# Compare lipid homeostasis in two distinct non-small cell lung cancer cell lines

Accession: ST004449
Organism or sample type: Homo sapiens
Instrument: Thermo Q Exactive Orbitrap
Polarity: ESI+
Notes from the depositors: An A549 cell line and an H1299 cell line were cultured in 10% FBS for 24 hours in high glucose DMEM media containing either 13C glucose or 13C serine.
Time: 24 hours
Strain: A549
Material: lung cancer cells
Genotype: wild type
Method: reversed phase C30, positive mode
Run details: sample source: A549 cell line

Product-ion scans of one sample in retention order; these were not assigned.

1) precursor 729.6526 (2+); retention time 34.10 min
+++ (30-100%): 384.3253, 412.3566, 105.0698, 401.3518, 386.3417
++ (5-30%): 131.0855, 385.3281, 429.3831, 117.0697, 355.2989, 145.1013, 402.3557, 383.3281, 693.6243, 122.0969, 173.1320, 187.1477, 403.3670, 395.3319
+ (0-5%): 387.3434, 95.0856

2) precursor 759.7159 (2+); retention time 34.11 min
+++ (30-100%): 59.0605, 74.0963, 415.3767
++ (5-30%): 384.3253, 385.3285, 414.3722, 105.0698, 402.3554, 386.3419, 131.0851, 401.3506, 649.0319, 484.4237, 298.7253, 278.9694, 81.3888, 58.0653
+ (0-5%): 90.2682, 63.6571, 63.4550, 60.8397, 60.3930

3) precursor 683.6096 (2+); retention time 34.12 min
+++ (30-100%): 647.6353, 382.3866, 384.3253, 383.3895, 100.1119, 381.3836, 401.3521
++ (5-30%): 105.0698, 365.3606, 131.0854, 101.1153, 366.3631, 364.3572, 117.0698, 117.1385, 355.2997, 145.1012, 118.1419
+ (0-5%): 367.2972, 83.0854

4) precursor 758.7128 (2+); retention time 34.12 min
+++ (30-100%): 74.0964, 414.3726, 384.3252, 105.0700
++ (5-30%): 401.3529, 386.3425, 431.3976, 355.2983, 131.0856, 117.0699, 122.0965
+ (0-5%): 58.0652, 214.0316, 215.1800, 403.3654

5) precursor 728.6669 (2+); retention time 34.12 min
+++ (30-100%): 384.3255, 401.3524, 105.0698, 386.3413
++ (5-30%): 131.0856, 355.2984, 117.0699, 122.0965, 665.5947, 367.2982, 647.6326, 217.3537, 155.3473, 143.0858
+ (0-5%): 458.2278, 229.1935, 144.1060, 65.9302, 88.6154, 393.5161, 448.9287, 121.2173

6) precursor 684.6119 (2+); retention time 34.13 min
+++ (30-100%): 385.3287, 384.3259, 648.6390, 383.3902, 105.0696, 382.3860, 100.1120
++ (5-30%): 402.3557, 117.0698, 131.0853, 381.3825, 401.3520, 145.1008, 384.3914, 356.3013, 101.1156, 366.3637, 355.2986, 386.3387, 117.1386, 132.0884, 484.3404

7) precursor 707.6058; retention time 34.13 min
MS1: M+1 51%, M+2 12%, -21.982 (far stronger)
+++ (30-100%): 707.6041
+ (0-5%): 292.0527, 328.2790

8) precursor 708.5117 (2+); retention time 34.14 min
+++ (30-100%): 495.2651, 551.3268
++ (5-30%): 439.2011, 607.3896, 318.9954, 489.9829, 381.3846, 98.6240, 319.1772, 107.5543, 254.9491

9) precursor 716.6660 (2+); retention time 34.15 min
+++ (30-100%): 386.3410, 384.3255, 105.0697, 401.3515
++ (5-30%): 403.3675, 358.3100, 131.0854, 387.3438, 117.0698, 372.3257, 122.0959, 355.2998, 388.3469, 91.9976, 145.1014, 667.6168
+ (0-5%): 375.3388, 59.0493, 367.2986

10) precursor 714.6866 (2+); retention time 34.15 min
+++ (30-100%): 386.3410, 105.0697
++ (5-30%): 403.3678, 415.3759, 414.3716, 384.3242, 122.0964

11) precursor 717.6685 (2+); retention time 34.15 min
+++ (30-100%): 105.0697, 384.3253, 387.3438, 401.3529, 372.3246, 385.3279
++ (5-30%): 131.0853, 386.3388, 417.3479, 382.3105, 117.0696, 122.0962, 399.3357, 402.3531, 355.2992, 145.1008, 400.3192, 663.5808, 367.2971, 95.0852, 403.3679, 120.0804

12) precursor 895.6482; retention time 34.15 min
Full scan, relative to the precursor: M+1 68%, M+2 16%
+++ (30-100%): 195.0360, 116.9678
++ (5-30%): 384.3259

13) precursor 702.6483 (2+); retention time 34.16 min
+++ (30-100%): 385.3288, 384.3255, 402.3553, 105.0697, 401.3521
++ (5-30%): 131.0855, 358.3095, 117.0696, 356.3018, 666.6019, 355.2986, 145.1011, 122.0962, 132.0885, 375.3352, 106.0732
+ (0-5%): 187.1482

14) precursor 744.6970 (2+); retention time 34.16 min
+++ (30-100%): 386.3413, 384.3258, 105.0698, 401.3514, 403.3679
++ (5-30%): 60.0809, 131.0857, 355.2987, 117.0698, 382.3106, 667.6125, 59.0605, 399.3362, 122.0960, 60.0558, 417.3457, 663.5815
+ (0-5%): 386.2910, 400.3172, 120.0809

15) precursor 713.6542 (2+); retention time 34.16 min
+++ (30-100%): 414.3726, 105.0698, 384.3258
++ (5-30%): 386.3401, 117.0698, 401.3510, 131.0852, 431.3971, 355.8515, 638.9481, 568.4973, 103.2075, 195.3319, 178.1661
+ (0-5%): 215.1826, 195.1883, 218.3948, 79.7429, 213.2506

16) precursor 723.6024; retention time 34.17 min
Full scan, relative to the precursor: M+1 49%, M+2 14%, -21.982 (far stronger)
+++ (30-100%): 723.5988
+ (0-5%): 702.0741, 59.0491, 345.7840, 265.1042, 146.1883, 59.0606, 657.2973, 74.0322, 188.9073, 112.9799, 79.0418

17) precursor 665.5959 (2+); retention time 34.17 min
+++ (30-100%): 100.1120, 381.3834, 383.3988, 647.6436
++ (5-30%): 366.3726, 117.1385, 364.3560, 83.0854, 384.3270

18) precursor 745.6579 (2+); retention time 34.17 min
+++ (30-100%): 384.3255, 401.3522, 387.3441, 105.0697, 386.3408, 385.3285
++ (5-30%): 402.3532, 665.5938, 60.0809, 131.0856, 403.3683, 355.2973, 404.3715, 117.0695, 106.0730, 145.1006, 356.3032, 60.0557, 367.2979, 122.0963, 695.2576, 59.0494

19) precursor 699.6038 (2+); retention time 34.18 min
+++ (30-100%): 384.3249, 105.0697, 401.3523, 382.3113
++ (5-30%): 399.3358, 417.3473, 131.0858, 355.2980, 122.0962, 400.3600, 117.0695, 145.1015, 143.0857, 681.5860, 95.0856, 367.6110, 184.8613, 91.9909, 138.8807, 142.3168, 271.9745, 137.6566

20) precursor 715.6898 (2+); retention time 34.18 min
+++ (30-100%): 387.3436, 105.0696, 386.3403
++ (5-30%): 384.3248, 106.0730, 404.3697, 415.3747, 59.0606, 403.3652, 416.3783, 385.3281, 356.0814, 427.4834, 245.8198, 196.9178, 121.0558, 407.1422, 93.1333, 61.1230, 113.5908, 63.9450, 63.9001

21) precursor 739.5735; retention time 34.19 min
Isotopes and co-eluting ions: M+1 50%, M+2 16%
+++ (30-100%): 739.5768
++ (5-30%): 59.0605, 381.3810
+ (0-5%): 127.8982, 356.2014, 75.9712, 691.6869

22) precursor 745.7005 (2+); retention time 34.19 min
+++ (30-100%): 384.3247, 401.3526, 387.3432, 105.0698, 386.3399, 385.3291
++ (5-30%): 402.3552, 665.5914, 131.0853, 404.3695, 60.0810, 403.3694, 117.0697, 122.0964, 355.3017, 106.0734, 145.1013, 483.1493, 382.3130, 356.3025, 175.6983, 367.2977

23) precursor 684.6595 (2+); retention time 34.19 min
+++ (30-100%): 385.3289, 384.3252, 648.6368, 383.3901, 105.0697, 100.1120, 382.3860, 401.3501
++ (5-30%): 384.3926, 131.0856, 402.3559, 117.0698, 101.1155, 386.3427, 365.3618, 366.3630, 355.2994, 106.0733, 381.3828, 356.3037, 145.1016, 132.0893

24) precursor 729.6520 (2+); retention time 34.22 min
+++ (30-100%): 384.3256, 412.3570, 401.3522, 105.0698
++ (5-30%): 131.0851, 386.3423, 385.3272, 429.3858, 117.0699, 355.2990, 402.3548, 693.6282, 403.3686, 383.3301, 666.5972, 387.3423, 145.1013, 367.2967
+ (0-5%): 520.3369, 173.1324, 271.2051

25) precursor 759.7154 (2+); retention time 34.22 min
+++ (30-100%): 59.0606, 74.0964, 415.3746
++ (5-30%): 385.3286, 414.3713, 384.3252, 105.0699, 401.3532, 432.4013, 696.2616, 402.3582, 131.0858, 393.2045, 387.3420, 196.2364, 58.0653, 270.6932, 103.7316, 117.0702, 110.7825, 59.9417, 95.2338

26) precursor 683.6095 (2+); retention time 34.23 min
+++ (30-100%): 647.6349, 382.3863, 384.3255, 100.1120, 383.3900, 381.3835
++ (5-30%): 401.3518, 105.0698, 365.3606, 131.0855, 101.1152, 355.2997, 366.3627, 117.1385, 117.0696, 364.3561
+ (0-5%): 145.1010, 367.2980

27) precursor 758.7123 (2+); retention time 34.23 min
+++ (30-100%): 74.0964, 414.3720, 384.3255, 105.0698
++ (5-30%): 401.3506, 386.3410, 431.4016, 131.0856, 355.2994, 58.0652, 412.3552, 272.6528, 117.0695, 785.8037, 403.3715
+ (0-5%): 309.3426, 746.4842, 294.6248, 103.3099, 328.6578

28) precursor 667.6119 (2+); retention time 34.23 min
+++ (30-100%): 386.3413, 105.0698, 100.1119, 649.6528, 383.3929, 384.4019, 384.3247, 382.3852
++ (5-30%): 385.4074, 381.3823, 101.1154, 117.0695, 117.1385, 367.3736, 131.0854, 91.9978, 401.3482, 122.0963, 355.2964, 83.0851, 365.3599, 696.4462

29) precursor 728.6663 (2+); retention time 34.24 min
+++ (30-100%): 384.3257, 401.3523, 105.0698
++ (5-30%): 386.3407, 131.0852, 355.2988, 647.6315, 382.3858, 117.0697, 145.1013, 665.5859
+ (0-5%): 121.0782, 468.4505, 126.0609, 120.7719, 69.4271, 85.9114, 62.2041

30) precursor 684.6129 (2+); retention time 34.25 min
+++ (30-100%): 385.3287, 384.3251, 648.6375, 383.3899, 382.3865, 100.1122, 105.0699, 384.3915, 402.3560
++ (5-30%): 131.0855, 401.3538, 101.1152, 381.3820, 117.0701, 356.3024, 117.1386, 386.3395, 106.0731, 145.1012, 365.3585, 355.2955, 438.3159

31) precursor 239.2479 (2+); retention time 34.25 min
+++ (30-100%): 239.2478
++ (5-30%): 157.1698
+ (0-5%): 116.9678, 89.0594, 117.9712, 197.0411, 130.1590, 133.0857, 101.1074, 88.9110, 103.1721, 153.5298, 78.6513

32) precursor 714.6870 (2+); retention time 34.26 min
+++ (30-100%): 386.3412, 105.0699
++ (5-30%): 403.3690, 415.3750, 414.3719, 384.3265, 122.0962, 385.3269

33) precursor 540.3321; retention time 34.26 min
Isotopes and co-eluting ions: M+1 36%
+++ (30-100%): 269.7020, 505.4877, 59.0490, 373.8253, 216.1721, 125.9420, 535.5339, 57.0302

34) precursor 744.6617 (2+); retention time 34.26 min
+++ (30-100%): 386.3413, 384.3253, 105.0698, 401.3528
++ (5-30%): 403.3678, 60.0810, 355.2989, 59.0606, 382.3090, 667.6080, 131.0855, 117.0695, 122.0961, 399.3365, 60.0558, 417.3446, 145.1011
+ (0-5%): 400.3591

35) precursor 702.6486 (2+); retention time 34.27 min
+++ (30-100%): 385.3288, 384.3256, 402.3551, 401.3520, 105.0698
++ (5-30%): 131.0855, 358.3091, 117.0698, 356.3021, 355.2993, 666.6035, 145.1008, 122.0963, 132.0888, 106.0732
+ (0-5%): 367.2990, 173.1321, 143.0853, 375.3368, 368.3008, 118.0729

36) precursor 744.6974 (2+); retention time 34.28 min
+++ (30-100%): 386.3414, 384.3257, 105.0697, 401.3521
++ (5-30%): 403.3681, 60.0809, 131.0853, 122.0961, 117.0699, 355.2989, 667.6114, 59.0605, 399.3369, 382.3105, 367.2974, 400.3610
+ (0-5%): 145.1014, 91.9987

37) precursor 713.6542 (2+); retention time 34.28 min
+++ (30-100%): 414.3722, 105.0698, 384.3257
++ (5-30%): 386.3408, 401.3510, 131.0854, 431.3983, 117.0695, 122.0963, 91.9925, 214.6016, 427.5248, 244.0767, 440.2964, 412.3559, 271.8395, 215.1774
+ (0-5%): 108.2065, 53.2202, 53.6592, 67.2511, 64.8897

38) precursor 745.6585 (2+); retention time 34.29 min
+++ (30-100%): 384.3257, 401.3528, 387.3444, 105.0698, 386.3409, 385.3286
++ (5-30%): 131.0851, 404.3704, 665.5948, 402.3546, 355.2993, 403.3674, 117.0696, 60.0810, 145.1009, 91.9979, 122.0960, 367.9296, 310.6423, 294.6261, 62.0116
+ (0-5%): 198.1491

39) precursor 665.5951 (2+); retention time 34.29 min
+++ (30-100%): 100.1120, 383.3992, 381.3833, 647.6440
++ (5-30%): 366.3730, 364.3568, 117.1385, 83.0854
+ (0-5%): 384.3249

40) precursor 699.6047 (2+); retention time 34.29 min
+++ (30-100%): 384.3252, 105.0697, 382.3120, 401.3533, 399.3364, 417.3466, 131.0854
++ (5-30%): 400.3193, 122.0964, 355.2990, 117.0696, 663.5800, 400.3630, 215.3221, 697.3237, 272.2003, 83.0860, 387.9942, 309.3889, 137.2521, 139.1968, 197.1327

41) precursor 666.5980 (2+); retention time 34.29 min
+++ (30-100%): 100.1119, 648.6469, 382.3864, 384.4019, 383.3990, 381.3826
++ (5-30%): 367.3755, 117.1385, 364.3552, 101.1151, 365.3589, 366.3711, 83.0855
+ (0-5%): 55.0545

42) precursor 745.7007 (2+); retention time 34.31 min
+++ (30-100%): 384.3258, 401.3520, 105.0700, 387.3456, 385.3300, 386.3409
++ (5-30%): 402.3557, 131.0854, 665.5937, 404.3695, 117.0697, 60.0810, 403.3614, 106.0736, 668.6261, 355.2992, 122.0963, 697.9207, 709.1441, 145.1009, 367.2939, 228.2665

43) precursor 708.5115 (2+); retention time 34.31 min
+++ (30-100%): 495.2652, 551.3252, 439.2020, 607.3884
++ (5-30%): 511.6355, 383.1373, 141.3554, 237.2341, 290.9289, 315.8939, 53.7920, 60.3209, 50.6691, 55.7085, 54.5678, 58.1884

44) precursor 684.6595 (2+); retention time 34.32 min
+++ (30-100%): 385.3282, 384.3262, 100.1120, 648.6392, 383.3908, 105.0698, 382.3867, 131.0856, 402.3561, 384.3925
++ (5-30%): 117.0695, 106.0733, 356.3022, 101.1154, 386.3400, 381.3831, 401.3495, 355.2989, 365.3608, 145.1006, 366.3652, 710.9193

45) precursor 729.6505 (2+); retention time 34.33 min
+++ (30-100%): 384.3256, 412.3557, 105.0698, 401.3516, 385.3291, 131.0854, 386.3415
++ (5-30%): 117.0697, 429.3822, 355.2974, 145.1009, 402.3536, 403.3640, 387.3460, 201.1636, 666.5986, 484.9449, 109.1013, 122.0965, 95.0854, 383.3304, 693.6258

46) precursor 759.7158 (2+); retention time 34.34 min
+++ (30-100%): 59.0605, 74.0964, 415.3766
++ (5-30%): 105.0698, 385.3285, 414.3711, 384.3238, 402.3535, 401.3493, 387.3474, 131.0849, 234.8126, 432.4013, 64.5564, 104.0359, 407.7830, 137.2969, 103.1349, 75.0996, 121.0894, 271.8596, 81.1758

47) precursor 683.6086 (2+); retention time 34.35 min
+++ (30-100%): 647.6348, 382.3865, 384.3257, 100.1119, 383.3895, 381.3828
++ (5-30%): 401.3519, 105.0697, 365.3596, 131.0854, 101.1152, 117.0699, 117.1385, 366.3641, 355.2990, 364.3589, 145.1013, 645.6273
+ (0-5%): 187.1481

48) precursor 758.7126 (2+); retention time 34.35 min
+++ (30-100%): 74.0964, 414.3715, 384.3250, 105.0698
++ (5-30%): 401.3546, 386.3402, 431.3974, 131.0854, 117.0698, 355.3003, 214.6022, 707.4599, 59.0606, 614.3428, 133.1015
+ (0-5%): 187.1493, 179.4861, 155.4856, 90.7224, 89.3730, 201.7126, 123.2627

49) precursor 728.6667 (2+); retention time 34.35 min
+++ (30-100%): 384.3256, 401.3517
++ (5-30%): 105.0696, 355.2971, 386.3401, 131.0856, 117.0697, 367.2988, 145.1011
+ (0-5%): 122.0966, 584.6265, 285.2234, 318.2547

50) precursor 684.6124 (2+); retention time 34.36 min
+++ (30-100%): 385.3289, 384.3255, 648.6404, 105.0697, 383.3894, 382.3874, 100.1120, 402.3549, 131.0852
++ (5-30%): 117.0698, 384.3918, 401.3517, 381.3815, 101.1155, 386.3421, 366.3636, 145.1011, 384.2809, 365.3614, 95.0854, 666.5981, 122.0963

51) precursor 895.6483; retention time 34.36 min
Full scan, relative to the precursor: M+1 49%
+++ (30-100%): 195.0359, 116.9678
+ (0-5%): 384.3253, 766.8363

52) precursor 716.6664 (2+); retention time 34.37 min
+++ (30-100%): 386.3412, 384.3255, 105.0698, 401.3515
++ (5-30%): 358.3089, 403.3657, 355.2990, 387.3444, 131.0856, 117.0699, 122.0964, 388.3481, 59.0492, 372.3257, 91.9913, 145.1011, 667.6103, 375.3358
+ (0-5%): 143.0856, 448.2854

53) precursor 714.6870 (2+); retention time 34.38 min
+++ (30-100%): 386.3412, 105.0698
++ (5-30%): 403.3683, 415.3766, 414.3720, 385.3288
+ (0-5%): 122.0962, 384.3279

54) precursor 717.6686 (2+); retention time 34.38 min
+++ (30-100%): 105.0698, 384.3252, 386.3399, 401.3515, 387.3427, 372.3260
++ (5-30%): 399.3366, 385.3282, 131.0851, 417.3471, 382.3084, 122.0965, 117.0699, 145.1010, 400.3202, 663.5728, 402.3542, 355.3002, 143.0859, 367.2993, 347.2752, 404.3703

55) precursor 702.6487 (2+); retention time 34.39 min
+++ (30-100%): 385.3288, 384.3256, 402.3552, 401.3520, 105.0698
++ (5-30%): 358.3099, 131.0855, 117.0697, 355.2990, 356.3025, 666.6013, 145.1010, 106.0734, 132.0885
+ (0-5%): 368.3029, 159.1165, 375.3360, 122.0961

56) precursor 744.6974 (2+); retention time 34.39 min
+++ (30-100%): 386.3410, 384.3253, 105.0697, 401.3523
++ (5-30%): 403.3675, 60.0810, 667.6095, 355.2976, 131.0856, 59.0605, 122.0964, 117.0696, 382.3094, 145.1012, 399.3362, 367.2977
+ (0-5%): 400.3595, 60.0557, 663.5815, 417.3457, 681.5950

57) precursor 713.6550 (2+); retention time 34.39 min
+++ (30-100%): 414.3734, 105.0698, 384.3250
++ (5-30%): 386.3409, 131.0853, 431.4009, 401.3499, 117.0699, 355.2989, 145.1008, 106.3794, 626.8508, 562.6979, 156.4956, 210.7131, 128.0792, 179.4083, 120.7682, 52.9893, 199.7727, 56.1591, 53.0112

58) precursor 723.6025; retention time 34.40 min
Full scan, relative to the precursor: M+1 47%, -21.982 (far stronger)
+++ (30-100%): 723.5994
+ (0-5%): 59.0492, 196.9834, 425.9795, 417.0352, 94.8718, 363.7991, 59.9762, 53.9094

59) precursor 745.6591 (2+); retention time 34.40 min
+++ (30-100%): 384.3251, 401.3522, 105.0696, 387.3445, 386.3413, 385.3300
++ (5-30%): 402.3534, 131.0856, 665.5953, 122.0959, 117.0699, 60.0809, 60.0557, 383.3129, 700.8906, 355.2979, 372.9418, 664.5883, 403.3659, 710.8180, 404.3695, 668.6254

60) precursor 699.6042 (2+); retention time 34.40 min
+++ (30-100%): 384.3250, 105.0698, 401.3503, 382.3091
++ (5-30%): 399.3350, 131.0855, 117.0698, 122.0962, 417.3450, 355.2968, 143.0848, 492.4610, 484.6031, 663.5883, 354.7269, 145.1010, 95.0860, 205.2099, 576.7534, 344.6320, 57.5398, 77.4293

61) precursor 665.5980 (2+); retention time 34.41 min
+++ (30-100%): 381.3833, 383.3988, 100.1119, 647.6437
++ (5-30%): 364.3564, 366.3726, 117.1386, 83.0852
+ (0-5%): 384.3264

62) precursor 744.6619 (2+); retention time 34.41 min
+++ (30-100%): 386.3414, 384.3255, 105.0697, 401.3514
++ (5-30%): 403.3661, 60.0810, 117.0698, 131.0855, 355.2993, 122.0962, 59.0604, 399.3350, 382.3108, 60.0558, 400.3597, 681.6007, 667.6029, 400.3143, 663.5761, 145.1008, 417.3439
+ (0-5%): 143.0860

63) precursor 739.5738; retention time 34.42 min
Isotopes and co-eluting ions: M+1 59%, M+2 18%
+++ (30-100%): 739.5767
++ (5-30%): 59.0605, 74.0966, 675.6669
+ (0-5%): 89.0089, 460.4200, 68.0905
